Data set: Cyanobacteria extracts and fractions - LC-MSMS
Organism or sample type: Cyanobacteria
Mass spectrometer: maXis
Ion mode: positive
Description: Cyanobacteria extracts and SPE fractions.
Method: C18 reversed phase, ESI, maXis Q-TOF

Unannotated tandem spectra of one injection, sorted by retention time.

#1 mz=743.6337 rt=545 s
743.6320 100
415.0319 8
381.3131 10
380.3096 43
360.0200 8
359.0188 13
341.0103 11
300.0526 10
299.0506 33
281.0378 9
239.0794 9
225.0272 8
167.0346 12
149.0224 11

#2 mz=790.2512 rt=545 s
788.6052 39
787.6270 32
786.6304 32
371.0868 41
370.0792 32
369.0769 88
359.0199 51
357.0577 31
356.0602 28
355.0614 100
313.0696 33
299.0493 55
237.0654 27
223.0478 47

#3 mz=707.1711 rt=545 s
707.1693 100
583.4326 3
551.3242 3
431.0832 4
361.0199 5
359.0205 4
357.0610 8
356.0609 6
355.0608 7
299.0520 6
285.9966 3
284.9956 4
225.0415 4
223.0470 4

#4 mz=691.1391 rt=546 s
691.1391 100
431.0797 1
357.0603 3
356.0636 2
355.0637 3
301.0489 3
300.0504 1
299.0517 3
286.9970 1
284.9976 1
226.0326 1
225.0339 2
224.0471 3
223.0470 3

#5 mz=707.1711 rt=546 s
707.1699 100
705.1439 3
583.4481 3
431.0878 3
361.0227 3
359.0229 3
357.0590 6
356.0656 5
355.0606 6
301.0480 3
299.0457 5
285.0000 3
225.0447 3
223.0468 4

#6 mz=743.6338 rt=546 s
743.6319 100
439.3870 7
415.0314 9
381.3124 11
380.3091 41
359.0199 20
355.0617 8
341.0085 7
300.0508 8
299.0497 30
281.0392 8
239.0804 14
149.0215 9
116.0448 7

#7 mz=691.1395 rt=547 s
691.1392 100
431.0818 1
358.0588 1
357.0582 4
356.0612 2
355.0624 3
301.0485 3
300.0501 2
299.0514 4
283.0367 1
281.0399 1
225.0435 2
224.0482 2
223.0470 4

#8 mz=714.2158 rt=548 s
429.0822 29
371.0949 23
359.0207 42
357.0598 11
356.0620 20
355.0617 100
341.0100 15
299.0502 34
284.9973 20
281.0380 10
238.0660 11
237.0640 53
225.0279 13
223.0465 20

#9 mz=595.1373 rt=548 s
474.9989 13
458.9672 13
418.9901 33
400.9789 25
359.0216 15
310.2993 27
299.0515 16
239.0805 13
167.0350 77
150.0242 17
149.0227 100
147.0437 42
91.0288 14
73.0155 29

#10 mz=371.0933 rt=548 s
368.4190 14
300.0537 11
299.0502 40
286.9967 13
286.0002 20
284.9979 100
283.0161 18
281.0366 13
268.9651 26
267.9880 13
266.9857 45
167.0351 11
91.0304 11
73.0161 16

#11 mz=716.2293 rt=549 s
429.0831 34
371.0934 24
360.0206 16
359.0200 51
357.0596 19
356.0623 34
355.0613 100
341.0091 19
299.0504 38
284.9975 25
281.0386 13
238.0652 18
237.0643 83
223.0479 21

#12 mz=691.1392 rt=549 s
691.1393 100
432.0838 1
361.0208 2
358.0602 1
357.0586 6
356.0629 4
355.0617 3
301.0502 3
300.0489 2
299.0510 3
281.0376 1
225.0402 2
224.0483 1
223.0473 4

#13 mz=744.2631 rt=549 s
467.0972 32
439.3862 29
429.0818 24
381.3087 23
380.3080 100
359.0197 55
356.0579 25
355.0634 45
300.0484 28
299.0482 80
239.0789 29
238.0645 41
237.0642 98
167.0361 29

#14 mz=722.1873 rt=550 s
722.1871 100
432.0826 5
431.0825 5
361.0187 8
360.0203 5
359.0192 5
358.0604 8
357.0598 14
356.0623 10
355.0613 8
301.0489 5
239.0627 8
238.0656 7
237.0644 11

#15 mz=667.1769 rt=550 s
429.0830 29
361.0174 21
360.0207 32
359.0198 100
355.0613 34
342.0093 12
341.0083 43
299.0505 20
284.9975 20
239.0802 26
225.0270 27
221.0679 13
167.0355 18
149.0231 20

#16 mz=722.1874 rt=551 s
722.1873 100
431.0822 5
362.0184 5
361.0178 8
360.0201 5
359.0204 6
358.0605 9
357.0592 14
356.0620 10
355.0609 8
301.0489 6
239.0627 9
238.0659 8
237.0644 12

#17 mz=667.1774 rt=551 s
429.0825 24
361.0186 17
360.0205 32
359.0202 100
355.0614 30
341.0082 37
299.0510 20
284.9980 18
239.0802 26
225.0273 27
221.0680 14
167.0349 20
149.0227 24
73.0157 13

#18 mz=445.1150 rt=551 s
443.3274 25
361.0180 25
360.0210 41
359.0193 100
342.9901 24
341.0094 60
324.9771 30
299.0518 21
225.0280 73
207.0157 24
167.0361 73
149.0227 91
147.0441 33
73.0157 41

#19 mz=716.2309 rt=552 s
429.0828 27
371.0926 21
360.0204 19
359.0203 55
357.0600 22
356.0623 32
355.0613 100
341.0086 20
299.0510 43
284.9975 30
281.0388 15
238.0656 22
237.0643 93
223.0478 23

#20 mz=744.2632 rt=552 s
741.6151 19
439.3819 19
381.3128 27
380.3078 100
360.0194 18
359.0230 30
355.0612 20
341.0097 18
300.0498 34
299.0487 62
281.0391 25
239.0797 17
237.0639 25
167.0349 18

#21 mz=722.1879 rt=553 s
722.1874 100
361.0199 11
359.0194 7
358.0594 11
357.0584 16
356.0601 14
355.0637 8
301.0464 8
299.0512 7
284.9998 7
239.0644 10
238.0654 12
237.0641 15
223.0479 7

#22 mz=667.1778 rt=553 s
429.0820 30
361.0182 24
360.0215 29
359.0215 100
355.0633 31
342.0086 11
341.0077 27
299.0491 17
284.9980 24
239.0795 25
225.0270 28
207.0169 12
167.0346 12
149.0234 24

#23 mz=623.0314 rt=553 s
623.0323 100
558.0150 25
541.0041 8
540.0045 77
477.9858 27
475.9887 16
455.9826 14
415.9670 9
413.9730 9
393.9646 17
331.9443 9
265.2599 7
264.2554 35
236.2216 7

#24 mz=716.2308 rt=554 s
429.0836 26
371.0919 18
360.0218 16
359.0206 49
357.0591 15
356.0623 28
355.0614 100
341.0091 14
299.0508 39
284.9984 29
238.0648 18
237.0645 82
225.0278 13
223.0471 17

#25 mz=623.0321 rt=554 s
623.0321 100
558.0151 24
541.0081 7
540.0040 91
477.9868 33
475.9890 17
455.9836 15
415.9645 10
413.9719 10
393.9625 12
351.9508 7
331.9439 8
265.2580 9
264.2552 34

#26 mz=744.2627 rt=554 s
439.3817 20
415.0349 16
381.3138 22
380.3092 100
361.0184 16
359.0220 27
356.0649 15
355.0607 20
300.0480 17
299.0503 69
239.0804 17
225.0261 16
149.0213 16
116.0445 22

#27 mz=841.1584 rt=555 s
841.1591 100
839.5035 5
837.6643 2
783.1891 1
782.1931 3
781.1942 4
671.6084 2
670.6191 3
565.0701 2
491.0494 2
476.9966 2
357.0599 3
355.0574 2
149.0218 2

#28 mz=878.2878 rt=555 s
616.1398 10
615.1435 10
544.1199 10
543.1163 32
542.1202 45
541.1204 100
468.0981 15
467.0975 37
434.0711 11
433.0701 35
371.0912 8
359.0478 34
356.0626 14
355.0614 28

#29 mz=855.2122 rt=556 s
855.2113 100
430.0847 4
373.0909 6
372.0930 6
371.0927 7
361.0195 5
360.0210 5
359.0196 7
357.0602 17
356.0630 16
355.0617 21
300.0509 5
299.0519 9
223.0485 5

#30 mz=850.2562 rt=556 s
445.1152 12
430.0842 11
429.0835 24
372.0938 14
371.0931 40
359.0205 30
357.0592 19
356.0619 37
355.0614 100
341.0086 11
299.0506 30
284.9979 15
281.0394 11
223.0479 20

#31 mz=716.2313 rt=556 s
429.0822 21
371.0940 19
360.0205 20
359.0200 67
357.0567 21
356.0618 47
355.0611 100
341.0099 18
299.0497 38
284.9968 29
238.0661 18
237.0641 94
223.0466 24
167.0350 18

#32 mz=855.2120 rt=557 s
855.2116 100
373.0905 6
372.0945 5
371.0938 6
361.0183 5
360.0207 5
359.0204 7
358.0604 4
357.0598 16
356.0622 16
355.0619 21
299.0508 8
284.9977 5
223.0481 6

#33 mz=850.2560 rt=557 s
445.1158 12
430.0840 11
429.0835 24
372.0943 14
371.0936 38
359.0204 29
357.0599 18
356.0623 35
355.0618 100
341.0092 11
299.0512 29
284.9980 14
281.0392 11
223.0478 20

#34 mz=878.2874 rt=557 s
615.1396 11
544.1173 13
543.1179 35
542.1198 48
541.1190 100
469.0963 10
468.0988 16
467.0975 40
433.0702 32
359.0485 36
357.0600 12
356.0619 19
355.0614 40
299.0511 17

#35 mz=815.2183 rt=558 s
415.0308 17
359.0204 24
357.0594 19
356.0621 34
355.0615 100
300.0515 14
299.0506 55
284.9980 21
281.0390 21
239.0802 37
225.0273 15
221.0686 19
167.0351 15
149.0230 17

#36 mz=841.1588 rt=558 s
841.1583 100
838.6606 1
837.6588 2
420.9923 1
419.9919 1
418.9951 1
416.0297 1
359.0192 1
357.0613 1
355.0617 2
301.0493 1
239.0775 1
223.0485 1
167.0305 1

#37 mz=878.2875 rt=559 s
543.1172 32
542.1191 45
541.1184 100
468.0996 14
467.0974 33
433.0698 28
429.0829 12
359.0482 30
357.0590 20
356.0616 26
355.0619 55
300.0518 11
299.0508 28
239.0800 15

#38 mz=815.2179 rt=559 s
415.0309 17
359.0203 23
357.0594 20
356.0622 36
355.0611 100
300.0511 14
299.0504 53
284.9979 20
281.0390 22
239.0802 37
225.0273 15
221.0683 19
167.0350 14
149.0228 16

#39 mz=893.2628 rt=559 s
430.0844 10
429.0833 23
371.0931 25
360.0206 10
359.0202 28
357.0601 19
356.0624 33
355.0615 100
341.0097 9
299.0505 30
284.9974 12
281.0390 11
239.0804 12
223.0482 15

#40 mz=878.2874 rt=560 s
615.1376 11
544.1169 11
543.1168 34
542.1192 47
541.1188 100
469.0977 10
468.0998 14
467.0982 36
434.0703 11
433.0700 31
359.0481 33
356.0626 16
355.0606 31
299.0511 16

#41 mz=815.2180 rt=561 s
415.0309 21
359.0205 26
357.0591 21
356.0623 41
355.0613 100
300.0513 17
299.0505 64
284.9980 25
281.0392 22
239.0799 41
225.0271 18
221.0682 22
167.0349 18
149.0227 19

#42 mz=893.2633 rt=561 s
430.0835 12
429.0842 30
371.0938 23
360.0207 15
359.0212 34
357.0596 23
356.0621 35
355.0614 100
341.0095 13
299.0501 36
284.9973 17
239.0803 17
223.0477 12
149.0232 12

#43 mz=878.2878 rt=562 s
616.1371 9
615.1389 13
544.1176 14
543.1176 33
542.1197 46
541.1185 100
469.0952 10
468.0991 16
467.0978 32
434.0717 9
433.0699 32
359.0480 30
356.0612 9
355.0609 22

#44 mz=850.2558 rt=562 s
445.1155 10
430.0838 10
429.0829 25
372.0939 13
371.0928 33
359.0202 31
357.0597 18
356.0619 33
355.0614 100
341.0082 11
299.0508 30
284.9973 14
281.0396 10
223.0478 20

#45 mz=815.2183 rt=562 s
415.0304 19
359.0191 29
357.0590 20
356.0630 37
355.0612 100
300.0516 15
299.0503 61
284.9984 25
281.0390 24
239.0800 44
225.0276 21
221.0678 23
167.0351 16
149.0228 21

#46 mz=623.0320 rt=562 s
623.0306 100
558.0154 25
541.0067 8
540.0036 78
477.9841 30
475.9882 15
457.9809 5
455.9818 14
415.9631 9
413.9702 9
393.9618 18
351.9512 6
331.9431 9
289.9331 5

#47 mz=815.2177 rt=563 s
415.0303 19
359.0212 32
357.0590 23
356.0627 39
355.0604 100
300.0519 14
299.0498 59
284.9990 25
281.0382 24
239.0801 48
225.0269 19
221.0688 22
167.0366 19
149.0226 25

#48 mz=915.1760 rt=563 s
915.1773 100
900.5775 4
899.5731 7
858.2158 12
857.2099 21
856.2127 31
855.2137 37
640.2864 5
639.2817 21
638.2734 5
622.2729 11
621.2709 29
551.2667 5
356.0607 4

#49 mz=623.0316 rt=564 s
623.0322 100
558.0150 27
541.0074 11
540.0042 89
477.9845 29
475.9892 19
457.9782 6
455.9825 14
415.9689 11
413.9718 10
393.9648 18
351.9512 8
331.9474 11
289.9303 7

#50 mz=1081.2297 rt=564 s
1081.2413 100
1079.2695 86
1078.2737 63
1077.2704 36
858.2090 19
857.2072 36
856.2144 46
855.2128 42
543.1210 9
541.1202 15
467.0964 10
358.0600 11
357.0568 9
355.0613 17

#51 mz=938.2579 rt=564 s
857.2069 29
856.2145 40
855.2157 45
661.2646 21
431.0855 15
429.0822 35
371.0937 33
359.0191 43
356.0613 35
355.0611 100
299.0514 21
281.0388 15
237.0654 44
223.0504 15

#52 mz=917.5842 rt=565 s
917.5840 69
915.1770 49
900.5762 22
899.5718 31
858.2062 12
857.2123 19
856.2125 17
640.2845 30
639.2804 62
638.2751 24
622.2744 47
621.2705 100
552.2662 12
551.2628 18

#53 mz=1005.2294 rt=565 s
1005.2297 100
431.0844 1
430.0841 1
429.0844 2
373.0947 1
372.0984 1
371.0923 3
361.0269 1
359.0225 1
358.0582 1
357.0608 2
356.0629 2
355.0602 5
223.0483 2

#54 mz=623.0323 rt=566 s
623.0312 100
558.0162 25
541.0071 7
540.0041 71
477.9849 27
475.9898 17
457.9774 5
455.9810 16
415.9676 8
413.9706 5
393.9625 13
351.9509 7
331.9462 7
289.9320 6

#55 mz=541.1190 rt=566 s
541.1184 100
417.0300 1
302.0477 1
301.0494 2
300.0512 1
299.0508 1
283.0356 1
281.0409 1
167.0353 1
149.0226 1

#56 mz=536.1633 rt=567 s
415.0303 19
359.0191 10
344.9676 19
326.9561 7
301.0481 14
300.0511 26
299.0504 100
282.0393 9
281.0386 38
239.0803 9
223.0475 8
167.0353 24
149.0231 28
147.0430 15

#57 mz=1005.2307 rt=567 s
1005.2301 100
1003.2428 2
1002.5947 1
944.2473 1
565.0789 1
430.0858 1
429.0871 2
371.0932 1
360.0266 1
359.0194 1
357.0592 3
356.0670 2
355.0630 4
223.0464 1

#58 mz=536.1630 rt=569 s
534.5026 11
415.0311 14
359.0222 11
344.9660 21
301.0482 13
300.0504 22
299.0501 100
282.0398 11
281.0386 38
239.0798 11
225.0249 10
167.0354 30
149.0227 36
147.0436 13

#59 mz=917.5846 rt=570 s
917.5823 59
915.1790 19
900.5771 17
899.5704 33
857.2130 11
856.2129 9
640.2830 29
639.2794 62
638.2757 20
623.2711 9
622.2750 39
621.2717 100
579.2593 14
551.2581 10

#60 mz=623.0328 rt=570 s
623.0313 100
558.0156 27
541.0063 11
540.0041 78
477.9843 32
475.9887 15
455.9821 15
415.9668 12
413.9704 13
393.9647 14
351.9505 8
331.9450 9
290.9166 6
289.9338 7
